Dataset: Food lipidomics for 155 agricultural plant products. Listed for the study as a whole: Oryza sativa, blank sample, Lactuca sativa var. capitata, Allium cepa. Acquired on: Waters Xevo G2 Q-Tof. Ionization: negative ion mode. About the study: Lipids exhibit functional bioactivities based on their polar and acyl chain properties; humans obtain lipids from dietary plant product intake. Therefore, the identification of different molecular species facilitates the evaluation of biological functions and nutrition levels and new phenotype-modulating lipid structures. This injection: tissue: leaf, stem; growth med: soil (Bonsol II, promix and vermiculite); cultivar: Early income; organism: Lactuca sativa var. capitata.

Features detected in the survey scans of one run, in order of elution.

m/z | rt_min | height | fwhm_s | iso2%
107.027 | 12.59 | 1.8e2 | 2 | -
670.471 | 12.59 | 4.3e2 | 1 | -
134.036 | 12.59 | 3.0e2 | 2 | -
322.719 | 12.60 | 3.9e2 | 3 | -
146.961 | 12.60 | 3.4e2 | 1 | -
201.955 | 12.60 | 2.1e2 | 1 | -
231.935 | 12.60 | 2.5e2 | 2 | -
729.421 | 12.60 | 2.3e2 | 2 | -
158.977 | 12.60 | 2.0e2 | 2 | -
322.713 | 12.61 | 3.2e2 | 3 | -
673.480 | 12.61 | 3.2e2 | 3 | -
769.417 | 12.62 | 2.4e2 | 3 | -
219.841 | 12.62 | 1.6e2 | 2 | -
698.481 | 12.62 | 3.3e2 | 1 | -
137.011 | 12.62 | 2.9e2 | 2 | -
142.885 | 12.63 | 3.4e2 | 2 | -
670.446 | 12.63 | 3.6e2 | 1 | -
148.049 | 12.63 | 1.7e2 | 1 | -
144.883 | 12.64 | 3.8e2 | 6 | -
106.038 | 12.64 | 1.7e2 | 1 | -
815.416 | 12.64 | 1.7e2 | 2 | -
734.467 | 12.64 | 1.8e2 | 1 | -
123.061 | 12.64 | 1.6e2 | 3 | -
669.448 | 12.66 | 6.8e2 | 4 | -
282.913 | 12.66 | 2.3e2 | 1 | -
755.421 | 12.66 | 1.6e2 | 1 | -
769.433 | 12.66 | 3.0e2 | 2 | -
110.038 | 12.66 | 2.0e2 | 1 | -
780.444 | 12.67 | 2.5e2 | 1 | -
739.459 | 12.67 | 2.1e2 | 4 | -
697.483 | 12.67 | 6.8e2 | 1 | -
791.423 | 12.67 | 2.6e2 | 3 | -
753.419 | 12.67 | 1.6e2 | 2 | -
694.457 | 12.68 | 7.0e2 | 4 | -
793.429 | 12.68 | 2.0e2 | 1 | -
673.481 | 12.69 | 4.3e2 | 3 | -
320.715 | 12.69 | 3.7e2 | 3 | -
485.279 | 12.69 | 1.8e2 | 1 | -
146.966 | 12.69 | 2.8e2 | 1 | -
158.977 | 12.69 | 2.5e2 | 1 | -
134.035 | 12.70 | 4.0e2 | 2 | -
137.010 | 12.70 | 2.1e2 | 2 | -
759.455 | 12.71 | 1.8e2 | 2 | -
106.046 | 12.71 | 1.7e2 | 1 | -
793.436 | 12.72 | 5.3e2 | 1 | -
146.964 | 12.72 | 4.2e2 | 1 | -
137.033 | 12.72 | 3.3e2 | 3 | -
320.715 | 12.73 | 2.8e2 | 3 | -
100.934 | 12.73 | 2.5e2 | 2 | -
673.470 | 12.74 | 4.2e2 | 4 | -
219.845 | 12.75 | 3.0e2 | 3 | -
757.451 | 12.75 | 1.7e2 | 4 | -
144.885 | 12.75 | 3.1e2 | 1 | -
769.424 | 12.75 | 3.1e2 | 3 | -
763.451 | 12.75 | 2.2e2 | 6 | -
739.467 | 12.75 | 2.0e2 | 2 | -
322.720 | 12.77 | 2.8e2 | 1 | -
792.423 | 12.77 | 2.6e2 | 2 | -
320.721 | 12.77 | 2.8e2 | 1 | -
670.453 | 12.78 | 5.4e2 | 3 | -
127.052 | 12.78 | 1.9e2 | 3 | -
791.411 | 12.78 | 4.1e2 | 2 | -
123.058 | 12.79 | 3.9e2 | 2 | -
793.447 | 12.79 | 2.8e2 | 2 | -
130.039 | 12.79 | 2.2e2 | 2 | -
134.868 | 12.79 | 1.8e2 | 2 | -
759.453 | 12.79 | 2.0e2 | 2 | -
231.937 | 12.80 | 3.4e2 | 1 | -
124.051 | 12.80 | 2.0e2 | 5 | -
740.454 | 12.80 | 1.7e2 | 2 | -
793.438 | 12.81 | 2.6e2 | 3 | -
144.879 | 12.81 | 2.0e2 | 2 | -
136.050 | 12.81 | 1.6e2 | 3 | -
670.464 | 12.82 | 3.4e2 | 2 | -
673.482 | 12.82 | 3.3e2 | 3 | -
146.965 | 12.83 | 5.6e2 | 2 | -
162.838 | 12.83 | 4.9e2 | 1 | -
320.720 | 12.83 | 2.7e2 | 2 | -
697.485 | 12.84 | 5.5e2 | 3 | -
699.497 | 12.84 | 2.7e2 | 3 | -
160.842 | 12.84 | 3.1e2 | 1 | -
146.970 | 12.84 | 2.1e2 | 2 | -
174.962 | 12.85 | 3.7e2 | 2 | -
144.883 | 12.85 | 2.3e2 | 1 | -
793.423 | 12.85 | 3.2e2 | 2 | -
134.863 | 12.85 | 2.2e2 | 3 | -
142.884 | 12.85 | 2.0e2 | 3 | -
182.920 | 12.85 | 1.7e2 | 2 | -
815.380 | 12.85 | 5.4e2 | 2 | -
669.451 | 12.86 | 5.8e2 | 2 | -
160.838 | 12.86 | 2.9e2 | 2 | -
144.879 | 12.86 | 2.0e2 | 1 | -
146.962 | 12.87 | 4.0e2 | 2 | -
134.037 | 12.87 | 2.3e2 | 4 | -
769.441 | 12.87 | 1.9e2 | 2 | -
694.454 | 12.88 | 5.9e2 | 6 | -
670.459 | 12.88 | 3.2e2 | 4 | -
219.845 | 12.88 | 1.8e2 | 3 | -
182.833 | 12.88 | 1.6e2 | 1 | -
691.434 | 12.88 | 3.9e2 | 2 | -
106.041 | 12.88 | 2.6e2 | 4 | -
174.955 | 12.89 | 4.8e2 | 1 | -
180.920 | 12.90 | 3.3e2 | 2 | -
304.916 | 12.90 | 3.1e2 | 2 | -
160.844 | 12.91 | 5.1e2 | 2 | -
294.884 | 12.91 | 1.9e2 | 2 | -
182.924 | 12.91 | 3.0e2 | 2 | -
144.886 | 12.92 | 1.7e2 | 3 | -
320.718 | 12.92 | 3.5e2 | 2 | -
106.041 | 12.92 | 1.9e2 | 2 | -
123.056 | 12.94 | 2.6e2 | 2 | -
180.926 | 12.95 | 3.7e2 | 4 | -
130.964 | 12.95 | 3.0e2 | 1 | -
162.842 | 12.96 | 2.7e2 | 4 | -
320.714 | 12.96 | 3.1e2 | 2 | -
671.457 | 12.98 | 6.6e2 | 2 | -
696.460 | 12.98 | 5.7e2 | 3 | -
322.713 | 12.98 | 3.1e2 | 2 | -
146.963 | 12.98 | 2.8e2 | 4 | -
210.896 | 12.98 | 1.8e2 | 4 | -
187.860 | 12.99 | 1.8e2 | 1 | -
180.920 | 12.99 | 2.9e2 | 4 | -
219.846 | 12.99 | 1.9e2 | 3 | -
182.923 | 13.00 | 2.4e2 | 2 | -
318.720 | 13.01 | 2.2e2 | 2 | -
691.429 | 13.01 | 1.8e2 | 1 | -
304.917 | 13.01 | 4.1e2 | 3 | -
180.924 | 13.02 | 4.2e2 | 1 | -
160.840 | 13.02 | 4.0e2 | 5 | -
188.971 | 13.02 | 2.9e2 | 4 | -
144.882 | 13.02 | 4.0e2 | 4 | -
137.009 | 13.02 | 2.1e2 | 3 | -
252.993 | 13.02 | 2.1e2 | 3 | -
170.877 | 13.02 | 1.7e2 | 2 | -
146.967 | 13.03 | 2.5e2 | 2 | -
160.844 | 13.03 | 4.0e2 | 3 | -
142.880 | 13.03 | 1.8e2 | 3 | -
107.025 | 13.05 | 3.6e2 | 2 | -
136.864 | 13.05 | 3.1e2 | 3 | -
691.424 | 13.05 | 2.7e2 | 1 | -
226.895 | 13.05 | 2.0e2 | 2 | -
144.881 | 13.06 | 2.2e2 | 2 | -
219.844 | 13.06 | 1.7e2 | 2 | -
210.951 | 13.06 | 3.8e2 | 2 | -
134.867 | 13.06 | 3.7e2 | 3 | -
164.835 | 13.06 | 1.9e2 | 1 | -
695.459 | 13.06 | 4.7e2 | 5 | -
187.863 | 13.07 | 2.2e2 | 3 | -
693.455 | 13.08 | 3.4e2 | 6 | -
130.040 | 13.08 | 1.9e2 | 2 | -
134.864 | 13.08 | 5.5e2 | 2 | -
180.925 | 13.08 | 4.6e2 | 2 | -
669.450 | 13.08 | 2.8e2 | 5 | -
146.939 | 13.08 | 2.1e2 | 2 | -
695.472 | 13.08 | 4.3e2 | 5 | -
320.717 | 13.08 | 4.0e2 | 2 | -
106.040 | 13.08 | 1.8e2 | 2 | -
142.885 | 13.10 | 2.9e2 | 2 | -
697.489 | 13.10 | 2.4e2 | 1 | -
162.839 | 13.11 | 3.2e2 | 3 | -
189.862 | 13.11 | 2.5e2 | 1 | -
134.866 | 13.12 | 4.1e2 | 2 | -
144.883 | 13.12 | 3.5e2 | 1 | -
182.922 | 13.12 | 4.8e2 | 6 | -
322.719 | 13.13 | 3.1e2 | 2 | -
320.711 | 13.13 | 2.4e2 | 1 | -
182.843 | 13.13 | 1.6e2 | 2 | -
146.938 | 13.13 | 1.6e2 | 2 | -
252.997 | 13.14 | 1.9e2 | 2 | -
203.941 | 13.14 | 1.7e2 | 2 | -
123.058 | 13.14 | 1.7e2 | 2 | -
180.839 | 13.15 | 6.2e2 | 12 | -
182.837 | 13.15 | 2.1e2 | 2 | -
130.967 | 13.15 | 2.1e2 | 3 | -
146.962 | 13.15 | 1.9e2 | 2 | -
162.840 | 13.16 | 3.3e2 | 6 | -
168.909 | 13.17 | 1.7e2 | 2 | -
136.052 | 13.17 | 2.3e2 | 2 | -
109.040 | 13.18 | 6.0e2 | 3 | -
320.714 | 13.18 | 2.2e2 | 3 | -
174.956 | 13.19 | 3.7e2 | 1 | -
278.739 | 13.19 | 1.9e2 | 1 | -
695.462 | 13.20 | 3.9e2 | 1 | -
228.980 | 13.20 | 2.0e2 | 4 | -
232.760 | 13.20 | 1.6e2 | 2 | -
137.009 | 13.20 | 1.7e2 | 1 | -
134.865 | 13.21 | 7.0e2 | 2 | -
693.450 | 13.21 | 3.0e2 | 1 | -
166.910 | 13.21 | 1.9e2 | 2 | -
187.858 | 13.22 | 1.8e2 | 3 | -
228.973 | 13.22 | 5.8e2 | 1 | -
295.050 | 13.23 | 2.3e2 | 1 | -
320.714 | 13.23 | 5.8e2 | 1 | -
671.459 | 13.23 | 2.7e2 | 2 | -
168.903 | 13.24 | 2.4e2 | 3 | -
322.712 | 13.24 | 3.1e2 | 2 | -
123.056 | 13.24 | 2.2e2 | 1 | -
160.841 | 13.25 | 3.5e2 | 4 | -
180.834 | 13.25 | 3.1e2 | 2 | -
210.951 | 13.26 | 3.2e2 | 4 | -
137.009 | 13.26 | 2.0e2 | 2 | -
136.864 | 13.26 | 3.2e2 | 2 | -
203.942 | 13.27 | 2.5e2 | 2 | -
109.042 | 13.27 | 5.0e2 | 3 | -
210.900 | 13.27 | 2.3e2 | 5 | -
232.764 | 13.27 | 1.9e2 | 2 | -
210.955 | 13.27 | 3.7e2 | 1 | -
178.978 | 13.27 | 1.9e2 | 3 | -
166.909 | 13.27 | 1.9e2 | 2 | -
322.721 | 13.28 | 1.9e2 | 1 | -
324.715 | 13.28 | 1.6e2 | 3 | -
228.979 | 13.28 | 2.4e2 | 2 | -
144.880 | 13.29 | 2.9e2 | 2 | -
697.480 | 13.29 | 2.2e2 | 1 | -
160.846 | 13.29 | 1.9e2 | 2 | -
106.042 | 13.30 | 3.0e2 | 1 | -
320.721 | 13.30 | 4.3e2 | 3 | -
174.957 | 13.30 | 2.2e2 | 1 | -
278.744 | 13.31 | 5.7e2 | 2 | -
219.846 | 13.32 | 1.7e2 | 2 | -
142.884 | 13.32 | 1.7e2 | 1 | -
134.864 | 13.32 | 5.4e2 | 3 | -
205.940 | 13.32 | 2.8e2 | 2 | -
671.471 | 13.32 | 2.0e2 | 1 | -
234.761 | 13.33 | 3.7e2 | 1 | -
695.467 | 13.33 | 2.6e2 | 2 | -
232.767 | 13.33 | 3.4e2 | 4 | -
160.838 | 13.33 | 2.9e2 | 2 | -
174.961 | 13.33 | 2.6e2 | 1 | -
276.739 | 13.33 | 2.2e2 | 2 | -
146.962 | 13.33 | 2.0e2 | 1 | -
230.771 | 13.34 | 4.0e2 | 1 | -
123.059 | 13.34 | 2.9e2 | 2 | -
203.942 | 13.34 | 2.4e2 | 1 | -
320.721 | 13.35 | 3.5e2 | 2 | -
206.977 | 13.36 | 2.3e2 | 3 | -
251.992 | 13.36 | 1.7e2 | 2 | -
230.767 | 13.37 | 5.0e2 | 1 | -
106.042 | 13.37 | 2.6e2 | 2 | -
176.844 | 13.37 | 7.0e2 | 6 | -
137.032 | 13.37 | 3.9e2 | 1 | -
144.883 | 13.37 | 1.9e2 | 3 | -
109.041 | 13.39 | 5.0e2 | 2 | -
210.956 | 13.39 | 3.3e2 | 2 | -
234.756 | 13.40 | 2.9e2 | 2 | -
320.718 | 13.40 | 3.7e2 | 1 | -
252.997 | 13.40 | 2.0e2 | 4 | -
146.941 | 13.40 | 1.7e2 | 4 | -
123.054 | 13.41 | 3.0e2 | 1 | -
232.763 | 13.42 | 3.0e2 | 4 | -
187.865 | 13.42 | 2.2e2 | 3 | -
278.734 | 13.42 | 1.9e2 | 1 | -
225.796 | 13.42 | 2.7e2 | 3 | -
168.907 | 13.42 | 2.0e2 | 3 | -
276.742 | 13.43 | 3.0e2 | 5 | -
142.883 | 13.43 | 1.6e2 | 3 | -
671.470 | 13.43 | 3.0e2 | 2 | -
234.763 | 13.43 | 2.8e2 | 2 | -
102.951 | 13.43 | 2.0e2 | 1 | -
106.040 | 13.44 | 2.4e2 | 2 | -
187.862 | 13.44 | 4.6e2 | 2 | -
166.909 | 13.45 | 2.7e2 | 5 | -
280.820 | 13.45 | 2.3e2 | 3 | -
160.840 | 13.45 | 2.2e2 | 2 | -
671.454 | 13.46 | 1.8e2 | 3 | -
219.850 | 13.46 | 1.6e2 | 2 | -
210.947 | 13.47 | 3.7e2 | 6 | -
162.841 | 13.47 | 2.7e2 | 4 | -
106.044 | 13.47 | 2.2e2 | 2 | -
174.960 | 13.47 | 1.8e2 | 2 | -
102.951 | 13.47 | 1.7e2 | 1 | -
142.882 | 13.48 | 1.6e2 | 2 | -
189.863 | 13.48 | 2.0e2 | 2 | -
210.952 | 13.49 | 2.7e2 | 2 | -
203.942 | 13.49 | 1.8e2 | 6 | -
671.464 | 13.50 | 2.8e2 | 4 | -
134.036 | 13.50 | 2.1e2 | 1 | -
210.900 | 13.50 | 2.3e2 | 4 | -
171.962 | 13.50 | 1.9e2 | 1 | -
256.960 | 13.50 | 1.9e2 | 5 | -
278.739 | 13.51 | 2.5e2 | 2 | -
693.459 | 13.52 | 1.8e2 | 2 | -
274.747 | 13.52 | 1.7e2 | 1 | -
184.918 | 13.53 | 3.1e2 | 2 | -
203.938 | 13.54 | 1.6e2 | 5 | -
137.008 | 13.54 | 3.3e2 | 1 | -
180.841 | 13.55 | 4.6e2 | 4 | -
205.938 | 13.55 | 3.3e2 | 1 | -
162.844 | 13.56 | 2.1e2 | 3 | -
230.768 | 13.57 | 2.1e2 | 4 | -
341.048 | 13.57 | 3.0e2 | 2 | -
142.878 | 13.57 | 2.0e2 | 2 | -
276.743 | 13.57 | 1.6e2 | 2 | -
234.759 | 13.58 | 3.4e2 | 2 | -
671.481 | 13.58 | 2.8e2 | 2 | -
146.965 | 13.58 | 2.6e2 | 3 | -
320.720 | 13.58 | 1.8e2 | 1 | -
180.836 | 13.58 | 3.6e2 | 3 | -
187.864 | 13.58 | 2.9e2 | 6 | -
123.058 | 13.58 | 2.3e2 | 1 | -
232.764 | 13.60 | 4.4e2 | 3 | -
232.759 | 13.60 | 6.0e2 | 2 | -
210.951 | 13.60 | 3.3e2 | 3 | -
210.896 | 13.60 | 2.9e2 | 1 | -
184.917 | 13.60 | 2.5e2 | 1 | -
187.856 | 13.60 | 1.8e2 | 3 | -
174.959 | 13.61 | 4.2e2 | 2 | -
160.845 | 13.61 | 1.8e2 | 2 | -
234.762 | 13.62 | 2.0e2 | 2 | -
146.962 | 13.64 | 2.5e2 | 1 | -
205.940 | 13.64 | 1.6e2 | 2 | -
341.051 | 13.64 | 1.7e2 | 4 | -
136.861 | 13.65 | 4.1e2 | 3 | -
228.979 | 13.65 | 3.0e2 | 3 | -
671.472 | 13.65 | 1.9e2 | 1 | -
136.863 | 13.65 | 3.1e2 | 9 | -
106.042 | 13.65 | 2.5e2 | 3 | -
320.718 | 13.67 | 2.9e2 | 2 | -
278.737 | 13.67 | 3.6e2 | 1 | -
189.860 | 13.68 | 2.3e2 | 3 | -
184.920 | 13.68 | 2.9e2 | 2 | -
322.717 | 13.68 | 2.4e2 | 4 | -
693.455 | 13.68 | 1.6e2 | 2 | -
210.903 | 13.69 | 2.3e2 | 1 | -
232.767 | 13.69 | 2.6e2 | 4 | -
166.912 | 13.69 | 1.7e2 | 2 | -
143.865 | 13.70 | 2.1e2 | 1 | -
176.846 | 13.70 | 6.7e2 | 6 | -
106.041 | 13.70 | 3.7e2 | 1 | -
160.846 | 13.70 | 3.1e2 | 2 | -
232.762 | 13.70 | 3.0e2 | 2 | -
276.747 | 13.71 | 3.5e2 | 2 | -
162.842 | 13.72 | 1.9e2 | 2 | -
206.976 | 13.73 | 2.5e2 | 1 | -
324.710 | 13.73 | 2.0e2 | 1 | -
230.766 | 13.73 | 1.6e2 | 2 | -
212.896 | 13.73 | 2.5e2 | 1 | -
671.454 | 13.73 | 2.4e2 | 4 | -
232.766 | 13.74 | 2.9e2 | 2 | -
224.899 | 13.74 | 1.6e2 | 1 | -
210.950 | 13.75 | 4.8e2 | 2 | -
174.957 | 13.75 | 2.5e2 | 2 | -
695.467 | 13.75 | 2.3e2 | 5 | -
219.848 | 13.75 | 2.2e2 | 2 | -
180.838 | 13.76 | 3.2e2 | 2 | -
276.735 | 13.76 | 1.8e2 | 2 | -
276.744 | 13.76 | 3.3e2 | 2 | -
187.860 | 13.76 | 3.3e2 | 1 | -
206.972 | 13.77 | 2.3e2 | 3 | -
210.953 | 13.78 | 5.0e2 | 2 | -
234.763 | 13.78 | 4.2e2 | 4 | -
109.040 | 13.79 | 5.0e2 | 5 | -
341.057 | 13.79 | 2.0e2 | 2 | -
253.000 | 13.79 | 1.6e2 | 3 | -
320.715 | 13.80 | 1.8e2 | 2 | -
144.881 | 13.81 | 2.0e2 | 5 | -
160.843 | 13.81 | 3.6e2 | 3 | -
178.979 | 13.81 | 2.1e2 | 3 | -
180.841 | 13.81 | 3.9e2 | 3 | -
137.011 | 13.81 | 1.7e2 | 2 | -
137.005 | 13.82 | 2.2e2 | 3 | -
142.879 | 13.83 | 1.9e2 | 1 | -
232.763 | 13.83 | 4.2e2 | 3 | -
228.974 | 13.83 | 2.6e2 | 1 | -
176.845 | 13.84 | 5.5e2 | 2 | -
162.838 | 13.84 | 2.8e2 | 7 | -
184.918 | 13.84 | 2.7e2 | 1 | -
695.476 | 13.84 | 2.6e2 | 2 | -
136.864 | 13.84 | 2.5e2 | 2 | -
203.939 | 13.85 | 2.2e2 | 3 | -
230.766 | 13.85 | 1.9e2 | 2 | -
341.049 | 13.85 | 1.6e2 | 2 | -
187.860 | 13.85 | 3.7e2 | 2 | -
160.833 | 13.86 | 3.6e2 | 2 | -
141.872 | 13.86 | 1.8e2 | 2 | -
166.909 | 13.86 | 2.5e2 | 2 | -
176.842 | 13.87 | 4.1e2 | 1 | -
174.958 | 13.87 | 2.0e2 | 2 | -
280.735 | 13.87 | 1.6e2 | 1 | -
189.859 | 13.87 | 4.8e2 | 1 | -
206.972 | 13.87 | 2.9e2 | 3 | -
228.984 | 13.87 | 2.8e2 | 1 | -
232.768 | 13.88 | 3.4e2 | 3 | -
695.461 | 13.88 | 3.2e2 | 1 | -
210.950 | 13.88 | 4.7e2 | 2 | -
203.935 | 13.88 | 2.2e2 | 2 | -
182.920 | 13.88 | 6.5e2 | 3 | -
106.042 | 13.89 | 2.1e2 | 2 | -
221.844 | 13.90 | 2.6e2 | 1 | -
252.991 | 13.90 | 1.8e2 | 2 | -
144.881 | 13.91 | 2.6e2 | 3 | -
203.940 | 13.91 | 3.5e2 | 1 | -
278.744 | 13.91 | 3.4e2 | 3 | -
187.862 | 13.91 | 2.9e2 | 2 | -
142.886 | 13.91 | 1.8e2 | 3 | -
341.046 | 13.91 | 1.8e2 | 5 | -
671.469 | 13.92 | 2.1e2 | 2 | -
180.839 | 13.92 | 5.0e2 | 5 | -
174.957 | 13.93 | 3.2e2 | 2 | -
669.451 | 13.93 | 1.8e2 | 2 | -
